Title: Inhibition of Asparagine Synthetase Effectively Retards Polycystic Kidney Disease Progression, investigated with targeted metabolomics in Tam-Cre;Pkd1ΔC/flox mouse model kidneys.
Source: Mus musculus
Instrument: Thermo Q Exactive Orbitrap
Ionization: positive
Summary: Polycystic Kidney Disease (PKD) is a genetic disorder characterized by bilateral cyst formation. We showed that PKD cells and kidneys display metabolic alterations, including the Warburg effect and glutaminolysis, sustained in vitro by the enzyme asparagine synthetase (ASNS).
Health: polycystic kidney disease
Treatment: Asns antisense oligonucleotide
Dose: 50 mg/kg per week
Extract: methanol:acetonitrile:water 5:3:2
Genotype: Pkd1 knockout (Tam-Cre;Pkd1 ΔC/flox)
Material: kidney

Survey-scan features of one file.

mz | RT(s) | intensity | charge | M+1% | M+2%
206.081 | 114 | 1.1e6 | 1 | 13 | -
202.217 | 114 | 5.0e5 | - | - | -
131.049 | 114 | 4.7e5 | - | - | -
118.528 | 114 | 3.7e5 | - | - | -
98.014 | 114 | 3.3e5 | - | - | -
216.159 | 114 | 3.1e5 | - | - | -
222.693 | 114 | 2.6e5 | - | - | -
119.014 | 114 | 2.3e5 | - | - | -
97.065 | 114 | 2.2e5 | - | - | -
112.528 | 114 | 2.0e5 | - | - | -
306.126 | 114 | 2.0e5 | 2 | 39 | -
237.149 | 114 | 1.8e5 | - | - | -
238.141 | 114 | 1.5e5 | - | - | -
316.145 | 114 | 1.4e5 | - | - | -
68.993 | 114 | 1.4e5 | - | - | -
269.138 | 114 | 1.1e5 | - | - | -
483.327 | 114 | 9.5e4 | - | - | -
99.011 | 114 | 8.0e4 | - | - | -
181.086 | 114 | 7.8e4 | - | - | -
334.186 | 114 | 7.6e4 | - | - | -
135.117 | 114 | 7.4e4 | - | - | -
201.112 | 114 | 6.8e4 | - | - | -
179.107 | 114 | 5.8e4 | - | - | -
213.112 | 114 | 5.8e4 | - | - | -
293.136 | 114 | 5.6e4 | - | - | -
308.147 | 114 | 5.5e4 | - | - | -
498.288 | 114 | 1.1e6 | 1 | 22 | -
110.522 | 114 | 8.3e5 | - | - | -
274.184 | 114 | 8.2e5 | 1 | 15 | -
262.238 | 114 | 5.2e5 | - | - | -
114.073 | 114 | 5.0e5 | - | - | -
99.014 | 114 | 4.1e5 | - | - | -
533.326 | 114 | 4.0e5 | 1 | 23 | -
198.149 | 114 | 3.4e5 | - | - | -
538.281 | 114 | 2.8e5 | 1 | 34 | -
570.218 | 114 | 2.6e5 | 1 | 38 | 33
218.121 | 114 | 2.3e5 | - | - | -
77.999 | 114 | 1.7e5 | - | - | -
636.387 | 114 | 1.6e5 | 1 | 32 | -
239.139 | 114 | 1.5e5 | - | - | -
327.217 | 114 | 1.3e5 | - | - | -
462.267 | 114 | 1.2e5 | - | - | -
339.141 | 114 | 1.2e5 | - | - | -
286.165 | 114 | 9.8e4 | - | - | -
183.988 | 114 | 9.6e4 | - | - | -
326.639 | 114 | 8.6e4 | - | - | -
307.126 | 114 | 6.6e4 | - | - | -
383.204 | 114 | 6.0e4 | - | - | -
69.070 | 114 | 5.3e4 | - | - | -
109.023 | 114 | 6.8e5 | - | - | -
388.226 | 114 | 2.0e5 | - | - | -
158.190 | 114 | 1.6e5 | - | - | -
358.259 | 114 | 1.5e5 | - | - | -
289.157 | 114 | 1.5e5 | 1 | 33 | -
152.995 | 114 | 1.2e5 | - | - | -
199.169 | 114 | 1.1e5 | - | - | -
380.242 | 114 | 9.9e4 | - | - | -
157.989 | 114 | 9.6e4 | - | - | -
291.195 | 114 | 9.3e4 | - | - | -
125.096 | 114 | 7.5e4 | - | - | -
445.277 | 114 | 6.5e4 | - | - | -
244.227 | 114 | 2.4e5 | - | - | -
260.222 | 114 | 2.1e5 | - | - | -
117.960 | 114 | 1.7e5 | - | - | -
110.519 | 114 | 1.5e5 | - | - | -
227.164 | 114 | 1.0e5 | - | - | -
261.127 | 114 | 9.7e4 | - | - | -
267.157 | 114 | 9.5e4 | - | - | -
153.993 | 114 | 9.0e4 | - | - | -
181.988 | 114 | 8.0e4 | - | - | -
368.212 | 114 | 6.7e4 | - | - | -
253.143 | 114 | 6.7e4 | - | - | -
309.206 | 114 | 6.7e4 | - | - | -
311.162 | 114 | 6.4e4 | - | - | -
327.639 | 114 | 6.4e4 | - | - | -
272.149 | 114 | 6.0e4 | - | - | -
514.283 | 115 | 4.6e5 | 1 | 25 | -
115.964 | 115 | 4.3e5 | - | - | -
345.227 | 115 | 3.0e5 | - | - | -
229.141 | 115 | 2.8e5 | - | - | -
400.252 | 115 | 1.2e5 | - | - | -
592.397 | 115 | 9.4e4 | - | - | -
527.296 | 115 | 7.1e4 | - | - | -
181.122 | 115 | 6.6e4 | - | - | -
157.086 | 115 | 6.6e4 | - | - | -
158.986 | 115 | 2.4e5 | - | - | -
274.165 | 115 | 1.6e5 | - | - | -
279.120 | 115 | 1.1e5 | - | - | -
335.022 | 115 | 1.1e5 | - | - | -
531.310 | 115 | 9.9e4 | - | - | -
404.210 | 115 | 8.2e4 | - | - | -
133.530 | 115 | 7.6e4 | - | - | -
128.107 | 115 | 6.5e4 | - | - | -
188.128 | 115 | 6.1e4 | - | - | -
239.089 | 115 | 5.7e4 | - | - | -
182.962 | 115 | 5.6e4 | - | - | -
186.149 | 115 | 5.6e4 | - | - | -
360.274 | 115 | 2.4e5 | - | - | -
526.258 | 115 | 1.4e5 | - | - | -
650.403 | 115 | 1.2e5 | 1 | 40 | -
255.065 | 115 | 1.1e5 | - | - | -
395.257 | 115 | 8.8e4 | - | - | -
239.164 | 115 | 6.6e4 | - | - | -
580.397 | 115 | 5.7e4 | - | - | -
387.200 | 115 | 5.3e4 | - | - | -
359.327 | 116 | 8.5e5 | - | - | -
316.248 | 116 | 5.5e5 | - | - | -
331.209 | 116 | 4.3e5 | 1 | 16 | -
97.515 | 116 | 4.2e5 | - | - | -
309.227 | 116 | 4.0e5 | - | - | -
276.199 | 116 | 3.2e5 | - | - | -
315.264 | 116 | 2.9e5 | - | - | -
334.132 | 116 | 1.5e5 | - | - | -
552.403 | 116 | 1.5e5 | - | - | -
235.701 | 116 | 1.2e5 | - | - | -
384.274 | 116 | 1.1e5 | - | - | -
504.343 | 116 | 8.5e4 | - | - | -
226.217 | 116 | 7.5e4 | - | - | -
174.957 | 116 | 6.7e4 | - | - | -
326.254 | 116 | 6.6e4 | - | - | -
375.235 | 116 | 6.3e4 | - | - | -
302.196 | 116 | 5.4e4 | - | - | -
382.259 | 116 | 6.1e5 | 1 | 24 | -
107.070 | 116 | 3.8e5 | - | - | -
89.008 | 116 | 2.1e5 | - | - | -
375.322 | 116 | 2.0e5 | - | - | -
349.258 | 116 | 1.6e5 | - | - | -
371.241 | 116 | 9.5e4 | - | - | -
331.248 | 116 | 7.7e4 | - | - | -
202.016 | 116 | 7.6e4 | - | - | -
285.076 | 116 | 7.5e4 | - | - | -
180.159 | 116 | 7.4e4 | - | - | -
263.058 | 116 | 6.4e4 | - | - | -
129.543 | 116 | 6.2e4 | - | - | -
704.569 | 116 | 5.4e4 | - | - | -
145.122 | 116 | 7.1e5 | - | - | -
230.175 | 116 | 4.6e5 | - | - | -
288.180 | 116 | 3.4e5 | - | - | -
89.060 | 116 | 1.7e5 | - | - | -
454.329 | 116 | 1.1e5 | - | - | -
285.066 | 116 | 7.8e4 | - | - | -
150.056 | 116 | 7.6e4 | - | - | -
142.123 | 116 | 6.8e4 | - | - | -
251.125 | 116 | 5.4e4 | - | - | -
212.164 | 116 | 5.8e5 | 1 | 18 | -
156.991 | 116 | 5.3e5 | - | - | -
109.522 | 116 | 4.7e5 | - | - | -
310.162 | 116 | 1.6e5 | - | - | -
252.157 | 116 | 1.4e5 | - | - | -
257.137 | 116 | 9.1e4 | - | - | -
178.991 | 116 | 8.8e4 | - | - | -
101.096 | 116 | 7.8e4 | - | - | -
300.290 | 116 | 6.8e4 | - | - | -
197.117 | 116 | 6.7e4 | - | - | -
283.190 | 116 | 5.6e4 | - | - | -
270.170 | 116 | 5.3e4 | - | - | -
172.006 | 116 | 5.3e4 | - | - | -
184.986 | 117 | 8.0e5 | 1 | 6 | -
318.279 | 117 | 5.7e5 | 1 | 23 | -
367.209 | 117 | 3.8e5 | 1 | 17 | -
141.983 | 117 | 2.1e5 | - | - | -
207.159 | 117 | 1.6e5 | - | - | -
114.017 | 117 | 1.4e5 | - | - | -
119.528 | 117 | 1.3e5 | - | - | -
183.988 | 117 | 7.2e4 | - | - | -
291.195 | 117 | 6.4e4 | - | - | -
496.273 | 117 | 2.7e5 | 1 | 25 | -
327.217 | 117 | 2.5e5 | - | - | -
379.243 | 117 | 2.4e5 | 2 | 42 | -
570.356 | 117 | 2.1e5 | 1 | 40 | -
211.169 | 117 | 1.9e5 | - | - | -
251.161 | 117 | 1.7e5 | - | - | -
538.387 | 117 | 1.6e5 | 1 | 27 | -
313.285 | 117 | 1.3e5 | - | - | -
347.222 | 117 | 1.3e5 | - | - | -
342.189 | 117 | 1.1e5 | - | - | -
242.175 | 117 | 7.9e4 | - | - | -
133.975 | 117 | 7.3e4 | - | - | -
401.217 | 117 | 7.2e4 | - | - | -
111.522 | 117 | 7.4e5 | - | - | -
378.243 | 117 | 4.4e5 | - | - | -
233.078 | 117 | 1.1e5 | - | - | -
269.138 | 117 | 1.0e5 | - | - | -
155.993 | 117 | 9.3e4 | - | - | -
184.001 | 117 | 7.7e4 | - | - | -
153.127 | 117 | 7.5e4 | - | - | -
550.387 | 117 | 6.4e4 | - | - | -
117.028 | 117 | 5.5e4 | - | - | -
113.017 | 117 | 4.7e5 | - | - | -
112.520 | 117 | 3.6e5 | - | - | -
186.981 | 117 | 3.0e5 | - | - | -
91.505 | 117 | 2.5e5 | - | - | -
342.264 | 117 | 2.1e5 | - | - | -
528.274 | 117 | 2.0e5 | - | - | -
130.522 | 117 | 2.0e5 | - | - | -
386.290 | 117 | 1.5e5 | - | - | -
124.087 | 117 | 1.2e5 | - | - | -
349.237 | 117 | 1.0e5 | - | - | -
143.107 | 117 | 8.5e4 | - | - | -
268.063 | 117 | 8.2e4 | - | - | -
205.060 | 117 | 7.5e4 | - | - | -
179.064 | 117 | 6.4e4 | - | - | -
90.507 | 118 | 6.9e5 | - | - | -
183.078 | 118 | 6.7e5 | - | - | -
232.137 | 118 | 4.8e5 | - | - | -
482.324 | 118 | 4.0e5 | - | - | -
240.232 | 118 | 2.3e5 | - | - | -
302.215 | 118 | 1.7e5 | - | - | -
129.128 | 118 | 1.2e5 | - | - | -
508.340 | 118 | 1.0e5 | - | - | -
271.274 | 118 | 9.7e4 | - | - | -
795.607 | 118 | 9.1e4 | - | - | -
261.162 | 118 | 8.6e4 | - | - | -
110.018 | 118 | 7.2e4 | - | - | -
290.269 | 118 | 1.5e6 | 1 | 18 | -
131.534 | 118 | 1.0e6 | - | - | -
216.196 | 118 | 3.4e5 | - | - | -
318.300 | 118 | 1.4e5 | - | - | -
415.763 | 118 | 1.3e5 | - | - | -
209.013 | 118 | 1.2e5 | - | - | -
391.243 | 118 | 6.9e4 | - | - | -
225.149 | 118 | 6.3e4 | - | - | -
428.283 | 118 | 5.7e4 | - | - | -
363.217 | 118 | 4.1e5 | - | - | -
285.290 | 118 | 2.9e5 | - | - | -
200.164 | 118 | 2.4e5 | - | - | -
348.326 | 118 | 2.0e5 | 1 | 30 | -
492.816 | 118 | 1.3e5 | - | - | -
433.765 | 118 | 6.7e4 | - | - | -
139.112 | 118 | 5.3e4 | - | - | -
186.222 | 119 | 1.0e6 | 1 | 13 | -
328.142 | 119 | 1.7e5 | - | - | -
367.269 | 119 | 1.5e5 | - | - | -
415.233 | 119 | 1.4e5 | - | - | -
527.296 | 119 | 1.1e5 | - | - | -
455.225 | 119 | 7.0e4 | - | - | -
266.173 | 119 | 6.1e5 | - | - | -
272.258 | 119 | 5.6e5 | 1 | 18 | -
297.147 | 119 | 2.8e5 | - | - | -
110.521 | 119 | 2.6e5 | - | - | -
410.290 | 119 | 2.5e5 | - | - | -
389.251 | 119 | 1.8e5 | - | - | -
207.124 | 119 | 1.8e5 | - | - | -
384.296 | 119 | 1.8e5 | - | - | -
412.306 | 119 | 1.7e5 | - | - | -
462.343 | 119 | 1.5e5 | - | - | -
503.296 | 119 | 1.4e5 | - | - | -
198.185 | 119 | 1.1e5 | - | - | -
613.245 | 119 | 7.6e4 | - | - | -
116.524 | 119 | 7.4e4 | - | - | -
162.076 | 119 | 7.1e4 | - | - | -
436.355 | 119 | 6.8e4 | - | - | -
114.055 | 119 | 6.0e4 | - | - | -
498.289 | 119 | 1.4e6 | 1 | 28 | -
427.267 | 119 | 1.4e6 | 1 | 23 | -
546.355 | 119 | 1.4e6 | 1 | 27 | -
405.285 | 119 | 7.5e5 | 1 | 27 | -
387.274 | 119 | 7.5e5 | 1 | 26 | -
518.322 | 119 | 7.1e5 | 1 | 26 | -
296.146 | 119 | 7.1e5 | 2 | 30 | -
533.326 | 119 | 6.2e5 | 1 | 30 | -
139.988 | 119 | 4.6e5 | - | - | -
508.376 | 119 | 4.3e5 | 1 | 28 | -
480.278 | 119 | 4.2e5 | 1 | 33 | -
151.112 | 119 | 3.2e5 | - | - | -
99.014 | 119 | 2.9e5 | - | - | -
538.281 | 119 | 2.5e5 | 1 | 28 | -
570.218 | 119 | 2.1e5 | - | - | -
462.267 | 119 | 2.0e5 | 1 | 31 | -
135.081 | 119 | 1.8e5 | - | - | -
568.340 | 119 | 1.7e5 | - | - | -
369.263 | 119 | 1.3e5 | - | - | -
316.660 | 119 | 1.2e5 | - | - | -
152.016 | 119 | 1.1e5 | - | - | -
140.996 | 119 | 1.1e5 | - | - | -
317.660 | 119 | 1.0e5 | - | - | -
362.217 | 119 | 8.2e4 | - | - | -
300.641 | 119 | 7.9e4 | - | - | -
566.289 | 119 | 7.0e4 | - | - | -
367.173 | 119 | 6.9e4 | - | - | -
431.749 | 119 | 6.4e4 | - | - | -
385.274 | 119 | 5.4e4 | - | - | -
99.512 | 119 | 1.5e6 | - | - | -
388.306 | 119 | 6.2e5 | 1 | 22 | -
171.149 | 119 | 4.0e5 | - | - | -
368.279 | 119 | 3.2e5 | - | - | -
422.311 | 119 | 3.0e5 | - | - | -
440.313 | 119 | 2.5e5 | 1 | 18 | -
420.764 | 119 | 2.1e5 | 2 | 68 | -
351.785 | 119 | 1.8e5 | - | - | -
347.314 | 119 | 8.8e4 | - | - | -
266.284 | 119 | 7.9e4 | - | - | -
320.295 | 120 | 4.6e5 | 1 | 26 | -
377.228 | 120 | 1.9e5 | 2 | 47 | -
812.544 | 120 | 1.2e5 | - | - | -
504.345 | 120 | 9.0e4 | - | - | -
178.035 | 120 | 8.6e4 | - | - | -
436.766 | 120 | 7.4e4 | - | - | -
256.154 | 120 | 6.5e4 | - | - | -
344.279 | 120 | 1.1e6 | 1 | 19 | -
200.237 | 120 | 2.7e5 | - | - | -
199.131 | 120 | 1.8e5 | - | - | -
132.035 | 120 | 1.2e5 | - | - | -
120.026 | 120 | 1.2e5 | - | - | -
256.263 | 120 | 8.3e4 | - | - | -
661.492 | 120 | 7.9e4 | - | - | -
133.033 | 120 | 7.5e4 | - | - | -
444.764 | 120 | 6.5e4 | - | - | -
634.408 | 120 | 6.3e4 | - | - | -
816.581 | 120 | 6.0e4 | - | - | -
117.066 | 120 | 5.9e4 | - | - | -
624.351 | 120 | 5.4e4 | - | - | -
223.988 | 120 | 5.3e5 | - | - | -
494.812 | 120 | 5.2e5 | 1 | 12 | -
132.531 | 120 | 4.1e5 | - | - | -
423.758 | 120 | 3.8e5 | 1 | 25 | -
130.533 | 120 | 3.7e5 | - | - | -
346.310 | 120 | 3.5e5 | - | - | -
387.358 | 120 | 2.5e5 | - | - | -
406.748 | 120 | 2.1e5 | - | - | -
480.345 | 120 | 1.3e5 | - | - | -
572.371 | 120 | 1.1e5 | - | - | -
141.091 | 120 | 1.1e5 | - | - | -
315.178 | 120 | 1.1e5 | - | - | -
389.727 | 120 | 1.1e5 | - | - | -
165.991 | 120 | 1.0e5 | - | - | -
535.838 | 120 | 9.8e4 | - | - | -
78.063 | 120 | 9.4e4 | - | - | -
526.314 | 120 | 8.9e4 | - | - | -
349.197 | 120 | 7.5e4 | - | - | -
187.126 | 120 | 7.2e4 | - | - | -
420.258 | 120 | 7.0e4 | - | - | -
224.988 | 120 | 6.9e4 | - | - | -
423.740 | 120 | 6.7e4 | - | - | -
183.989 | 120 | 6.4e4 | - | - | -
222.112 | 120 | 6.2e4 | - | - | -
311.222 | 120 | 5.5e4 | - | - | -
405.739 | 120 | 5.3e4 | - | - | -
408.324 | 120 | 5.2e4 | - | - | -
280.263 | 120 | 9.8e5 | 1 | 15 | -
186.131 | 120 | 3.4e5 | - | - | -
207.018 | 120 | 3.1e5 | - | - | -
411.740 | 120 | 1.8e5 | 2 | 59 | -
512.822 | 120 | 1.7e5 | - | - | -
433.265 | 120 | 1.7e5 | - | - | -
212.237 | 120 | 1.4e5 | - | - | -
180.102 | 120 | 1.4e5 | - | - | -
369.352 | 120 | 1.1e5 | - | - | -
293.196 | 120 | 1.1e5 | - | - | -
757.622 | 120 | 9.6e4 | - | - | -
704.569 | 120 | 7.8e4 | - | - | -
197.154 | 120 | 7.2e4 | - | - | -
281.248 | 120 | 6.8e4 | - | - | -
452.314 | 120 | 6.3e4 | - | - | -
294.228 | 120 | 5.2e4 | - | - | -
429.217 | 121 | 1.1e6 | 1 | 30 | -
342.278 | 121 | 1.1e6 | - | - | -
725.531 | 121 | 4.2e5 | - | - | -
459.488 | 121 | 3.9e5 | - | - | -
731.607 | 121 | 2.5e5 | - | - | -
415.261 | 121 | 2.3e5 | - | - | -
378.744 | 121 | 1.8e5 | - | - | -
723.542 | 121 | 1.5e5 | - | - | -
678.471 | 121 | 1.0e5 | - | - | -
438.321 | 121 | 1.0e5 | - | - | -
213.148 | 121 | 9.5e4 | - | - | -
566.345 | 121 | 8.5e4 | - | - | -
771.609 | 121 | 5.7e4 | - | - | -
423.289 | 121 | 5.5e5 | 1 | 26 | -
214.253 | 121 | 3.7e5 | - | - | -
77.952 | 121 | 2.5e5 | - | - | -
345.206 | 121 | 2.3e5 | - | - | -
244.137 | 121 | 2.2e5 | - | - | -
408.258 | 121 | 1.3e5 | - | - | -
258.170 | 121 | 1.0e5 | - | - | -
732.554 | 121 | 7.9e4 | - | - | -
155.143 | 121 | 5.5e4 | - | - | -
703.565 | 121 | 4.8e5 | - | - | -
414.321 | 121 | 4.0e5 | 1 | 23 | -
81.619 | 121 | 2.4e5 | - | - | -
376.175 | 121 | 2.3e5 | - | - | -
272.295 | 121 | 1.9e5 | - | - | -
759.637 | 121 | 1.6e5 | 1 | 42 | -
811.669 | 121 | 1.6e5 | - | - | -
359.149 | 121 | 1.5e5 | - | - | -
419.756 | 121 | 1.4e5 | - | - | -
754.538 | 121 | 1.2e5 | - | - | -
227.201 | 121 | 1.2e5 | - | - | -
737.579 | 121 | 1.2e5 | - | - | -
81.731 | 121 | 9.4e4 | - | - | -
566.382 | 121 | 8.1e4 | - | - | -
84.398 | 121 | 7.9e4 | - | - | -
856.585 | 121 | 7.4e4 | - | - | -
381.131 | 121 | 7.0e4 | - | - | -
361.274 | 121 | 6.5e4 | - | - | -
89.731 | 121 | 6.3e4 | - | - | -
769.558 | 121 | 9.4e5 | - | - | -
724.528 | 121 | 9.2e5 | - | - | -
276.269 | 121 | 5.5e5 | 1 | 18 | -
502.293 | 121 | 5.2e5 | - | - | -
